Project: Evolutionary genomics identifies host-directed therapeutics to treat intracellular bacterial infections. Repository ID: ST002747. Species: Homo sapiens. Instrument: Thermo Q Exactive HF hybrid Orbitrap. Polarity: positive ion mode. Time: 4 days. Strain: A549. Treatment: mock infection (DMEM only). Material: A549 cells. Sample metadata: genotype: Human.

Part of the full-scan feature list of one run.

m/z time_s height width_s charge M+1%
74.0964 585 1.5e6 6 - -
406.2483 585 1.2e6 3 2 39
271.1034 585 1.1e6 3 - -
686.0981 585 6.3e5 3 1 23
531.2993 585 5.5e5 3 2 58
875.6926 585 5.2e5 2 - -
375.1984 585 3.2e5 5 - -
747.0581 585 3.1e5 3 3 101
572.3229 585 3.1e5 5 3 87
875.4409 585 3.0e5 2 2 148
570.7621 585 3.0e5 3 - -
146.1651 585 2.5e5 10 - -
136.0617 585 2.0e6 5 - -
332.5616 585 1.3e6 2 2 23
73.7892 585 1.1e6 3 - -
432.2198 585 1.1e6 2 1 18
184.0265 585 6.3e5 6 - -
73.7905 585 5.5e5 2 - -
166.0261 585 4.8e5 3 - -
184.0883 585 4.7e5 9 - -
393.1613 585 4.5e5 2 - -
762.0923 585 4.4e5 3 - -
442.7632 585 4.1e5 3 - -
675.9416 585 3.8e5 3 - -
820.4036 585 3.1e5 6 - -
166.0305 585 3.1e5 2 - -
643.6146 585 2.9e5 3 - -
347.1923 585 2.8e5 3 - -
624.1199 585 2.5e5 2 - -
382.7181 585 2.3e5 2 - -
214.1011 586 6.9e5 20 - -
516.2595 586 4.7e5 2 2 36
349.7313 586 4.6e5 3 2 40
184.0551 586 3.4e5 3 - -
676.1419 586 2.3e5 2 - -
77.0390 586 4.5e5 4 - -
100.0757 587 1.8e6 12 - -
285.1191 587 1.3e6 4 1 10
303.1772 587 1.0e6 3 - -
514.6062 587 5.3e5 3 3 76
680.3405 587 4.5e5 3 2 73
305.1816 587 9.1e5 3 - -
184.0906 587 3.7e5 3 - -
214.1052 587 3.2e5 3 - -
251.1664 587 3.1e5 3 - -
186.9808 587 2.4e5 8 - -
243.1086 588 1.2e6 3 1 12
672.9377 588 7.4e5 3 1 46
214.0329 588 2.6e5 5 - -
673.1383 588 1.7e6 3 - -
673.5392 588 1.0e6 3 - -
673.3390 588 1.6e6 3 - -
277.1393 588 1.0e6 3 - -
270.1193 588 6.7e5 5 - -
418.2607 588 5.4e5 3 2 59
415.2604 588 3.5e5 3 - -
841.1719 588 2.7e5 3 - -
521.0663 588 2.6e5 3 - -
756.0687 588 2.4e5 3 3 129
139.9878 588 2.3e5 9 - -
278.6943 589 2.1e6 3 2 29
401.0606 589 1.8e6 3 1 10
225.0157 589 1.6e6 4 1 7
127.0389 589 1.3e6 3 1 9
243.0263 589 1.3e6 4 - -
283.0187 589 6.6e5 3 - -
444.1028 589 6.3e5 3 - -
522.9388 589 4.4e5 2 3 61
673.7397 589 4.4e5 3 - -
207.0052 589 3.5e5 4 - -
462.2642 589 3.8e5 2 3 90
692.8936 589 3.1e5 2 2 62
310.1131 589 2.9e5 8 - -
262.1509 590 3.0e6 4 1 12
715.8594 590 1.9e6 3 2 67
275.1712 590 1.4e6 3 1 14
136.0618 590 9.8e5 5 - -
122.0811 590 7.5e5 8 - -
184.9855 590 5.1e5 13 - -
307.7026 590 4.4e5 4 - -
342.1405 590 2.4e5 7 - -
289.1616 590 1.8e6 3 1 10
106.0862 590 1.2e6 40 - -
488.2823 590 4.5e5 3 - -
215.6478 590 4.3e5 3 - -
411.2458 590 2.8e5 4 - -
140.9951 590 2.7e5 8 - -
399.2405 591 9.6e5 3 2 42
310.0085 591 7.9e5 3 - -
503.7562 591 3.7e5 2 - -
433.2040 591 3.3e5 3 - -
345.0780 591 3.3e5 9 - -
357.0556 591 2.4e5 2 - -
419.1883 591 2.4e5 2 - -
489.1144 591 9.1e5 3 1 17
206.1266 591 6.7e5 3 - -
373.5439 591 9.9e5 3 3 49
309.1823 591 6.4e5 3 - -
582.0608 591 3.4e5 3 - -
405.1975 591 2.9e5 3 - -
249.0633 591 2.6e5 13 - -
141.9585 592 3.8e5 15 - -
184.0294 592 3.0e5 6 - -
74.0964 592 1.6e6 5 - -
261.1556 592 1.3e6 3 1 11
283.1637 592 7.9e5 4 2 37
179.0483 592 5.5e5 12 - -
361.1827 592 4.2e5 4 - -
562.0957 592 3.9e5 2 - -
463.2698 592 3.9e5 4 2 63
510.3235 592 3.6e5 7 - -
333.1770 592 3.3e5 5 - -
427.7514 592 3.0e5 3 - -
730.2371 592 2.2e5 2 - -
271.1035 593 2.8e6 2 1 9
324.0590 593 7.3e5 7 - -
532.1873 593 4.9e5 2 - -
356.0757 593 4.7e5 2 - -
510.9249 593 3.7e5 3 - -
603.5719 593 3.7e5 3 - -
725.2820 593 3.4e5 2 - -
708.2554 593 3.2e5 5 1 37
328.1250 593 2.6e5 3 - -
420.2527 593 1.3e6 3 2 47
77.0390 593 5.0e5 3 - -
458.7230 594 4.3e5 3 2 45
264.6790 594 4.1e5 2 - -
112.0505 594 2.4e5 4 - -
262.1397 594 1.8e6 7 - -
615.1545 594 1.2e6 3 1 22
392.5511 594 8.3e5 3 3 63
510.7245 594 5.8e5 7 - -
795.9118 594 4.5e5 3 - -
795.6618 594 3.5e5 3 2 67
507.5201 594 2.8e5 3 - -
74.0965 594 1.3e6 4 1 8
510.5239 594 6.7e5 6 - -
630.0708 594 6.5e5 4 - -
67.5641 594 6.3e5 3 - -
168.0655 594 5.1e5 3 - -
67.5653 594 3.4e5 3 - -
152.0195 594 2.9e5 3 - -
422.0358 594 2.8e5 3 - -
603.3715 594 2.7e5 4 - -
69.4559 594 2.7e5 3 - -
795.4099 594 2.6e5 4 - -
138.0549 595 3.0e6 3 1 7
144.0655 595 1.4e6 3 1 7
96.0444 595 8.3e5 3 - -
436.7383 595 7.6e5 3 2 50
706.0655 595 6.3e5 4 1 17
126.0550 595 5.0e5 3 - -
291.1299 595 4.1e5 3 - -
241.0311 595 3.9e5 5 - -
504.7169 595 1.3e6 5 - -
505.3187 595 8.6e5 5 - -
311.6743 595 6.2e5 3 2 23
507.7205 595 3.1e5 4 - -
98.0601 595 2.5e5 3 - -
504.9176 596 2.0e6 5 - -
505.1181 596 1.6e6 5 - -
470.9259 596 5.8e5 2 - -
717.7048 596 5.3e5 3 3 83
505.5192 596 4.2e5 5 - -
630.8948 596 4.7e5 5 2 39
631.1460 596 3.7e5 6 - -
271.6867 596 2.6e5 5 - -
411.2303 596 2.4e5 3 3 90
300.6951 596 5.0e5 3 2 25
319.1613 596 2.7e5 4 - -
339.1930 597 3.6e5 3 3 45
476.2778 597 2.4e6 3 2 48
340.0808 597 2.3e6 2 1 9
252.1626 597 9.0e5 2 2 21
206.0552 597 5.1e5 3 - -
508.2858 597 4.9e5 3 2 66
309.1654 597 4.8e5 5 - -
367.1394 597 3.7e5 3 - -
630.6447 597 2.8e5 6 - -
252.1691 597 2.6e5 3 - -
377.1665 597 2.5e5 2 - -
391.1818 597 2.4e5 3 - -
529.2896 598 9.4e5 2 3 75
184.0831 598 6.3e5 7 - -
93.0738 598 1.1e6 7 - -
793.4304 598 6.4e5 2 2 82
427.9213 598 5.7e5 3 3 50
287.1628 598 2.3e5 2 - -
180.0879 599 3.0e5 3 - -
321.1766 599 9.2e5 3 1 12
216.1525 599 3.9e5 5 - -
214.1451 599 2.4e5 7 - -
118.0862 599 1.7e6 15 - -
187.0001 599 1.6e6 18 1 4
554.0781 599 1.2e6 3 1 23
220.0815 599 6.3e5 17 - -
451.1669 599 4.8e5 3 - -
857.2722 599 3.5e5 2 - -
204.0266 599 3.4e5 6 - -
779.4270 599 3.0e5 5 - -
